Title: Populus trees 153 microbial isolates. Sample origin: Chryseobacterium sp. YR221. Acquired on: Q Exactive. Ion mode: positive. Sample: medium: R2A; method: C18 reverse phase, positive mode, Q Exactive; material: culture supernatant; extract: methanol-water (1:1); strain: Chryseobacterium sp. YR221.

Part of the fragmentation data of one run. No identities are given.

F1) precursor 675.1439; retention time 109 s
strong (>30%): 271.038 297.017 315.028 397.034 518.131
medium (5-30%): 253.027 271.002 353.043 381.038 519.134

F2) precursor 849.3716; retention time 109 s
strong (>30%): 215.103 229.155 567.194 585.205
medium (5-30%): 233.114 325.103 469.193 549.183 603.215 621.226

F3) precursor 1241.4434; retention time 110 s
strong (>30%): 215.103 233.114 549.184 567.194 585.205 603.215 621.226
medium (5-30%): 325.104 469.194 531.173

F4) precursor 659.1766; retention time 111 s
strong (>30%): 427.075 525.151 641.163 659.176
medium (5-30%): 313.070 383.076 409.140 427.150 543.162 623.151

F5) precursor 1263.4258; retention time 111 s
strong (>30%): 411.102 643.208
medium (5-30%): 412.105 644.211
weak (<5%): 255.095 279.096 339.117 369.091 625.187

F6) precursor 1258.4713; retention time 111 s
strong (>30%): 215.103 233.113 567.194 585.205 603.215 621.226
medium (5-30%): 469.194 487.205 549.183 604.219

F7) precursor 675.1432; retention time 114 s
strong (>30%): 253.027 262.996 271.038 297.017 315.028 353.044 381.038 397.033 518.132
medium (5-30%): 216.991

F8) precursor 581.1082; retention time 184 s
strong (>30%): 411.065
medium (5-30%): 258.022 304.028 383.070 393.055 401.081 412.068 429.076
weak (<5%): 347.049 351.044

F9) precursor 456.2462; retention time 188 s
strong (>30%): 275.099 277.115
medium (5-30%): 182.154 258.072 276.103
weak (<5%): 134.081 214.083 215.067 232.093 278.118

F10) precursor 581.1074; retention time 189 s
strong (>30%): 411.065
medium (5-30%): 258.022 304.028 383.070 393.055 401.081 412.068 429.076
weak (<5%): 286.018 351.044

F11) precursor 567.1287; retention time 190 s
strong (>30%): 244.043 367.075
medium (5-30%): 245.046 355.075 368.078 397.086 433.107
weak (<5%): 150.055 218.027

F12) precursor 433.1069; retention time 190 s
strong (>30%): 244.043 367.075
medium (5-30%): 245.046 355.075 368.078
weak (<5%): 150.055 218.027

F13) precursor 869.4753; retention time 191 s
strong (>30%): 582.289
medium (5-30%): 271.140 295.140 313.151 324.192 411.225 426.235 564.280 583.294 636.336

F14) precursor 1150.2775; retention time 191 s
strong (>30%): 244.043 367.075 397.086 433.107
medium (5-30%): 355.075 368.077 398.090 434.109
weak (<5%): 585.880 680.454

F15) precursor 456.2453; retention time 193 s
strong (>30%): 275.099 277.115
medium (5-30%): 182.154 258.072 276.103
weak (<5%): 134.081 211.108 214.082 232.093 278.119

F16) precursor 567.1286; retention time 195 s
strong (>30%): 244.043 367.075
medium (5-30%): 245.046 355.075 368.078 397.086 433.107
weak (<5%): 218.027 290.012 367.038

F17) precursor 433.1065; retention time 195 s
strong (>30%): 244.043 367.075
medium (5-30%): 116.071 188.071 201.124 205.097 245.046 274.119 355.076 368.079

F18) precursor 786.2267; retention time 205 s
strong (>30%): 308.046 370.046 388.057 630.221
medium (5-30%): 253.028 311.070 354.052 355.059 383.127 460.041

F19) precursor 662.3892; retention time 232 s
strong (>30%): 234.124 249.171 277.166 390.251
medium (5-30%): 229.155 278.170 342.239 362.255 391.254
weak (<5%): 235.128

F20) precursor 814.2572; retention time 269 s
strong (>30%): 370.046 388.057
medium (5-30%): 253.028 304.035 308.046 311.069 354.052 355.059 460.042 658.252

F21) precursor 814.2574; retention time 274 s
strong (>30%): 370.046 388.057 658.251
medium (5-30%): 304.035 308.046 311.069 354.052 355.059 411.158 460.041

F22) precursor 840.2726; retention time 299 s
strong (>30%): 370.046 388.057 453.169 684.268
medium (5-30%): 304.035 354.051 355.059 437.174 442.031 460.042

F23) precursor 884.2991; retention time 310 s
strong (>30%): 370.046 388.057 407.256 460.041 497.195
medium (5-30%): 308.046 311.069 355.058 479.184 481.199

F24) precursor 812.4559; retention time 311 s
strong (>30%): 120.081 261.160 295.145 332.161
medium (5-30%): 233.165 267.150 332.196 396.192 408.229 645.341

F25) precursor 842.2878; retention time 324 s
strong (>30%): 308.046 370.046 388.057 686.283
medium (5-30%): 304.036 311.070 354.052 355.059 442.031 460.042

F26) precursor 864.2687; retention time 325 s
strong (>30%): 377.041 389.241 405.236 407.252 461.172 864.271
medium (5-30%): 265.080 337.010 395.051 433.232

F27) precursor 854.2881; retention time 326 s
strong (>30%): 370.046 388.057
medium (5-30%): 304.035 308.046 354.051 355.059 442.031 460.042 467.185 698.282

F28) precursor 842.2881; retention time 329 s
strong (>30%): 308.046 370.046 388.057 686.283
medium (5-30%): 304.036 311.070 354.052 355.059 442.031 460.042

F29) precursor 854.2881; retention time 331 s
strong (>30%): 370.046 388.057 467.185
medium (5-30%): 304.036 308.046 314.020 354.052 355.059 460.042 698.284

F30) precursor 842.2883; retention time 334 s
strong (>30%): 370.046 388.057 686.284
medium (5-30%): 304.035 308.046 311.070 354.051 355.058 442.031 460.042

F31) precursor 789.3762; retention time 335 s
strong (>30%): 215.103 365.244 383.254
medium (5-30%): 100.076 197.092 198.076 252.232 267.244 366.247 384.258

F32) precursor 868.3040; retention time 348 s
strong (>30%): 308.046 370.047 388.057 712.298
medium (5-30%): 304.036 311.069 354.051 355.059 460.042 481.201

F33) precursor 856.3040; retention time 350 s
strong (>30%): 370.046 388.057 700.299
medium (5-30%): 304.036 308.046 311.069 354.051 355.059 442.031 460.042

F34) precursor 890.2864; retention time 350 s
strong (>30%): 337.010 415.257 431.252 433.268 487.187 890.287
medium (5-30%): 265.080 377.041 392.028 432.255

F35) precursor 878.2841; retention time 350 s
strong (>30%): 337.009 403.258 419.252 421.268 475.187 878.287
medium (5-30%): 265.079 377.041 410.039 422.271

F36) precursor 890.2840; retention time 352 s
strong (>30%): 337.010 415.257 431.252 433.268 487.187 890.287
medium (5-30%): 377.041 392.028 434.270 459.246

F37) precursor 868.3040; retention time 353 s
strong (>30%): 308.046 370.046 388.057
medium (5-30%): 304.035 311.069 354.051 355.059 460.042 481.200 712.299

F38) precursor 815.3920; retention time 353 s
strong (>30%): 215.103 391.260 409.270
medium (5-30%): 100.076 197.092 278.248 410.274
weak (<5%): 198.076 260.238 392.262

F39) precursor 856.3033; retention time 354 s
strong (>30%): 370.046 388.057 700.299
medium (5-30%): 304.036 308.046 314.020 354.051 355.059 442.031 460.042

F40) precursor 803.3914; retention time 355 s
strong (>30%): 215.103 379.260 397.270
medium (5-30%): 100.076 180.066 197.092 198.076 266.248 380.263 398.273

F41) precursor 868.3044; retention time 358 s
strong (>30%): 370.046 388.057
medium (5-30%): 304.036 308.046 354.052 355.059 442.031 460.042 481.200 712.300

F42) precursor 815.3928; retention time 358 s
strong (>30%): 215.103 391.260 409.270
medium (5-30%): 100.076 197.092 198.076 278.248 410.274
weak (<5%): 168.066 392.263

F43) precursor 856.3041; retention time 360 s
strong (>30%): 308.046 370.046 388.057 700.299
medium (5-30%): 304.036 314.019 354.051 355.059 442.030 460.041

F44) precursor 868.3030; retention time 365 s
strong (>30%): 370.046 388.057
medium (5-30%): 253.027 304.035 308.046 354.051 355.059 442.030 460.042 712.299

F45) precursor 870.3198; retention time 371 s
strong (>30%): 370.046 388.057
medium (5-30%): 288.041 304.036 308.046 314.022 354.051 355.059 460.042 714.314

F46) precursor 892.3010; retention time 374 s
strong (>30%): 417.273 433.268 435.284 489.202 892.302
medium (5-30%): 265.080 337.010 377.041 392.028 395.051

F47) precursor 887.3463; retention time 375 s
strong (>30%): 308.046 354.051 370.046 388.057 460.042
medium (5-30%): 311.069 355.059 442.030 714.314 870.319

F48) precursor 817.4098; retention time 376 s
strong (>30%): 215.103 393.276 411.286
medium (5-30%): 100.076 180.066 197.092 198.076 280.264 394.279 412.290

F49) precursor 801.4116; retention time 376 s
strong (>30%): 199.108 395.291
medium (5-30%): 100.076 181.097 182.082 215.103 280.264 393.276 396.295 411.286

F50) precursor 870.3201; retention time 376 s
strong (>30%): 370.046 388.057
medium (5-30%): 304.036 308.046 311.069 354.051 355.059 442.031 460.042 714.314

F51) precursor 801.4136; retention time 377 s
strong (>30%): 199.108 395.291
medium (5-30%): 100.076 182.081 215.103 280.264 377.279 393.275 396.295 411.286

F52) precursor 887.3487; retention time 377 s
strong (>30%): 308.046 354.051 355.059 370.046 388.057 460.042 714.315
medium (5-30%): 314.020 442.031 870.321

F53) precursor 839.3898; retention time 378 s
strong (>30%): 255.096 429.112 433.268 607.285 839.391
medium (5-30%): 411.286 430.116 434.271 451.279 608.288

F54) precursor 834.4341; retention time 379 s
strong (>30%): 215.103 393.275 411.286
medium (5-30%): 100.076 197.092 198.076 280.264 394.279 412.289
weak (<5%): 295.275

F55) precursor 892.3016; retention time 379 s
strong (>30%): 417.273 433.268 435.284 489.203 892.302
medium (5-30%): 265.080 337.009 377.042 395.052 410.038

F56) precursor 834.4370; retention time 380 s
strong (>30%): 215.103 393.276 411.286
medium (5-30%): 100.076 197.092 198.076 280.264 394.279 412.290
weak (<5%): 295.275

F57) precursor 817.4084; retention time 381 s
strong (>30%): 215.103 393.275 411.286
medium (5-30%): 100.076 197.092 198.076 280.264 295.275 394.279 412.289

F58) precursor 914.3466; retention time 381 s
strong (>30%): 308.046 354.052 370.046 388.057 460.042
medium (5-30%): 304.036 313.048 355.059 437.301 526.234

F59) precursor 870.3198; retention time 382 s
strong (>30%): 308.046 370.046 388.057 714.314
medium (5-30%): 304.036 311.069 354.051 355.059 411.073 460.042

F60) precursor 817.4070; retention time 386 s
strong (>30%): 215.103 393.275 411.286
medium (5-30%): 100.076 180.066 197.092 198.076 280.264 394.279 412.289

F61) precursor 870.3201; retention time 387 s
strong (>30%): 308.046 370.046 388.057 714.315
medium (5-30%): 304.035 311.069 354.051 355.059 442.031 460.042

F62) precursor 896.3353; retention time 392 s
strong (>30%): 308.046 370.046 388.057
medium (5-30%): 304.036 354.052 355.059 411.073 460.041 509.232 740.331

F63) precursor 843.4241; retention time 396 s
strong (>30%): 215.103 419.291 437.302
medium (5-30%): 100.076 197.092 198.076 306.279 321.290 420.295 438.305

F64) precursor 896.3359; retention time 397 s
strong (>30%): 370.046 388.057
medium (5-30%): 253.028 304.035 308.046 354.051 355.059 460.042 509.232 740.330

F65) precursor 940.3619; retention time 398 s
strong (>30%): 308.046 370.046 388.057
medium (5-30%): 304.036 313.049 354.052 355.059 460.042 552.250 553.256

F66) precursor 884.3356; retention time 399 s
strong (>30%): 370.046 388.057 728.330
medium (5-30%): 253.027 304.036 308.046 354.052 355.059 411.073 460.042

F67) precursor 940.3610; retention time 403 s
strong (>30%): 355.059 370.046 388.057
medium (5-30%): 308.046 311.068 313.049 314.020 354.051 460.042 552.250

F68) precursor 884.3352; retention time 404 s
strong (>30%): 370.046 388.057
medium (5-30%): 304.036 308.046 354.051 355.059 411.073 442.031 460.042 728.330

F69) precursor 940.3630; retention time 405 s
strong (>30%): 308.046 354.051 370.046 388.057 460.043
medium (5-30%): 304.036 313.049 355.059 552.250 553.256

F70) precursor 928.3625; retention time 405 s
strong (>30%): 370.046 388.057
medium (5-30%): 304.036 308.046 313.049 354.052 355.059 411.073 460.042 540.250

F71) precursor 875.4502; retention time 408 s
strong (>30%): 215.103 433.307 451.317 469.328
medium (5-30%): 100.076 197.092 241.082 320.295 361.052 452.321

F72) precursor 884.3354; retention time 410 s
strong (>30%): 308.046 355.059 370.046 388.057 728.331
medium (5-30%): 253.027 304.035 311.069 354.052 460.041

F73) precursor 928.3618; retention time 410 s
strong (>30%): 308.046 370.046 388.057
medium (5-30%): 304.036 311.070 354.052 355.059 451.317 460.042 540.250

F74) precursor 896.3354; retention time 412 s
strong (>30%): 308.046 370.046 388.057 740.329
medium (5-30%): 304.036 311.069 354.051 355.059 411.073 460.042

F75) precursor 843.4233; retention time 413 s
strong (>30%): 215.103 419.291 437.302
medium (5-30%): 100.076 180.066 197.092 198.076 306.279 321.291 438.304

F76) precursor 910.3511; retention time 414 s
strong (>30%): 370.046 388.057
medium (5-30%): 308.046 311.069 354.052 355.059 442.030 460.041 523.246 754.345

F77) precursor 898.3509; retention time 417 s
strong (>30%): 308.046 370.046 388.057
medium (5-30%): 304.036 311.069 354.051 355.059 442.031 460.042 742.345

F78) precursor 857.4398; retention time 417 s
strong (>30%): 215.103 433.307 451.317
medium (5-30%): 100.076 180.066 197.092 198.076 320.295 434.310 452.320

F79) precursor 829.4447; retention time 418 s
strong (>30%): 199.108 423.322
medium (5-30%): 181.097 182.081 215.103 308.295 405.312 421.307 424.325 439.317

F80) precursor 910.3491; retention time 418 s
strong (>30%): 308.046 370.046 388.057
medium (5-30%): 215.103 304.036 354.051 355.059 460.042 523.247 754.345

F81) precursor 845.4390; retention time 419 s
strong (>30%): 215.103 421.306 439.317
medium (5-30%): 100.076 180.066 197.092 198.076 308.295 422.310 440.320

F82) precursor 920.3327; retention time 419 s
strong (>30%): 445.305 461.299 463.315 517.234 920.334
medium (5-30%): 265.080 337.010 377.041 392.028 464.318

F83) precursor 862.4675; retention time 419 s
strong (>30%): 215.103 421.306 439.317
medium (5-30%): 100.076 197.092 198.076 308.295 422.310 440.320
weak (<5%): 323.306

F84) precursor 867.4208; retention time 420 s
strong (>30%): 255.095 429.112 461.299 635.316 867.422
medium (5-30%): 430.116 439.317 462.303 479.310 636.319

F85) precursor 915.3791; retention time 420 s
strong (>30%): 308.046 370.046 388.057 460.042
medium (5-30%): 311.069 354.051 355.059 411.073 442.031 742.346

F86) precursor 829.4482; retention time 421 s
strong (>30%): 199.108 423.322
medium (5-30%): 100.076 181.097 182.081 215.103 308.295 421.307 424.326 439.317

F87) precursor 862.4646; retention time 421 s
strong (>30%): 215.103 421.307 439.317
medium (5-30%): 100.076 197.092 198.076 308.295 422.310 440.320
weak (<5%): 323.306

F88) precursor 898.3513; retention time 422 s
strong (>30%): 370.046 388.057
medium (5-30%): 253.027 304.036 308.046 354.051 355.059 442.031 460.042 742.345

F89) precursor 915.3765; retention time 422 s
strong (>30%): 308.046 354.051 355.059 370.046 388.057 460.042 742.346
medium (5-30%): 311.070 411.073 442.031

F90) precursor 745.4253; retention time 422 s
strong (>30%): 100.076 215.103 421.307 439.317
medium (5-30%): 180.066 197.092 198.076 308.295 422.310 440.321

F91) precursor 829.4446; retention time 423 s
strong (>30%): 199.108 423.322
medium (5-30%): 181.098 182.081 215.103 308.296 405.311 421.306 424.326 439.318

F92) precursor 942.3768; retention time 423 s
strong (>30%): 370.046 388.057
medium (5-30%): 304.036 308.046 313.048 354.051 355.059 460.042 465.333 554.266

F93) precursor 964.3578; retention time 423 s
strong (>30%): 505.325 507.341 964.359
medium (5-30%): 265.080 281.111 335.030 337.009 349.101 377.041 489.330

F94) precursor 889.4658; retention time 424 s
strong (>30%): 215.103 447.322 465.333 483.343
medium (5-30%): 100.076 197.092 241.082 334.311 466.336 484.347

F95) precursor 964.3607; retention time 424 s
strong (>30%): 335.031 505.326 507.341 964.359
medium (5-30%): 263.101 281.111 337.009 349.101 377.042 410.038

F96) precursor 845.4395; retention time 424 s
strong (>30%): 215.103 421.307 439.317
medium (5-30%): 100.076 180.066 197.092 198.076 308.295 422.310 440.321

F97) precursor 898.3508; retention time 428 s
strong (>30%): 308.046 370.046 388.057
medium (5-30%): 304.035 354.051 355.059 411.073 442.031 460.041 742.346

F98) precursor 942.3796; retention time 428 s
strong (>30%): 308.046 355.059 370.046 388.057 460.042
medium (5-30%): 304.036 311.069 354.051 371.049 411.073

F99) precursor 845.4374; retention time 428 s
strong (>30%): 100.076 215.103 421.307 439.317
medium (5-30%): 197.092 198.076 216.107 308.295 422.310 440.320

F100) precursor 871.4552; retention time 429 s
strong (>30%): 215.103 447.322 465.333
medium (5-30%): 100.076 180.066 197.092 198.076 334.311 448.326 466.336

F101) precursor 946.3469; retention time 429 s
strong (>30%): 471.320 487.315 489.331 543.250 946.349
medium (5-30%): 293.020 337.010 377.041 392.029 410.039

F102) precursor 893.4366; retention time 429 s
strong (>30%): 255.095 429.112 487.315 661.332 893.437
medium (5-30%): 430.115 465.333 488.318 505.325 662.335

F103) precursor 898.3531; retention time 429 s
strong (>30%): 308.046 370.046 388.057 742.346
medium (5-30%): 304.036 311.069 354.052 355.059 442.031 460.041

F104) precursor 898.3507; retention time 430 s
strong (>30%): 308.046 370.046 388.057
medium (5-30%): 253.027 354.051 355.059 411.073 442.031 460.042 742.346

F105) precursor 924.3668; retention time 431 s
strong (>30%): 370.046 388.057
medium (5-30%): 304.036 308.046 311.069 354.052 355.059 460.042 537.263 768.361

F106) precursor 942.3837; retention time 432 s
strong (>30%): 308.046 354.051 355.059 370.046 388.057 460.042
medium (5-30%): 304.036 371.049 411.073 768.361

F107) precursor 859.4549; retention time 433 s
strong (>30%): 215.103 435.322 453.333
medium (5-30%): 100.076 180.066 197.092 198.076 322.311 436.326 454.336

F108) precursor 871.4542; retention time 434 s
strong (>30%): 215.103 447.322 465.333
medium (5-30%): 100.076 197.092 198.076 216.107 334.311 448.326 466.337

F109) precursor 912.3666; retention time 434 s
strong (>30%): 308.046 370.046 388.057 756.361
medium (5-30%): 304.036 354.051 355.059 411.073 442.031 460.042

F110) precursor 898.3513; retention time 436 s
strong (>30%): 370.046 388.057 742.346
medium (5-30%): 308.045 311.070 354.052 355.060 411.075 442.031 460.042

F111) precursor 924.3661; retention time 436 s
strong (>30%): 308.046 370.046 388.057 768.361
medium (5-30%): 304.036 354.052 355.059 411.073 460.042 537.263

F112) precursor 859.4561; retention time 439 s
strong (>30%): 215.103 435.323 453.333
medium (5-30%): 100.076 197.092 198.076 322.311 436.327 454.336
weak (<5%): 180.065

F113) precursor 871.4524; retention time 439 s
strong (>30%): 215.103 447.322 465.333
medium (5-30%): 100.076 197.092 198.076 334.311 349.321 448.326 466.337

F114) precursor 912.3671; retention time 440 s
strong (>30%): 308.046 370.046 388.057
medium (5-30%): 304.036 354.052 355.059 411.073 442.031 460.042 756.361

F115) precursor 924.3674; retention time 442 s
strong (>30%): 308.046 370.046 388.057
medium (5-30%): 311.070 354.051 355.059 411.073 442.031 460.042 768.362

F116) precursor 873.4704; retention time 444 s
strong (>30%): 215.103 449.338 467.348
medium (5-30%): 100.076 180.066 197.092 198.076 336.326 450.342 468.352

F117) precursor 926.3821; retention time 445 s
strong (>30%): 370.046 388.057
medium (5-30%): 304.036 308.046 354.052 355.059 411.073 442.031 460.042 770.376

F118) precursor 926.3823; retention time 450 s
strong (>30%): 308.046 370.046 388.057 770.375
medium (5-30%): 304.036 354.052 355.059 411.073 442.031 460.042

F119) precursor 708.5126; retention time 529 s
strong (>30%): 495.267 551.329 607.392
medium (5-30%): 439.204 496.271 552.333 608.395 663.454
weak (<5%): 123.081 664.459
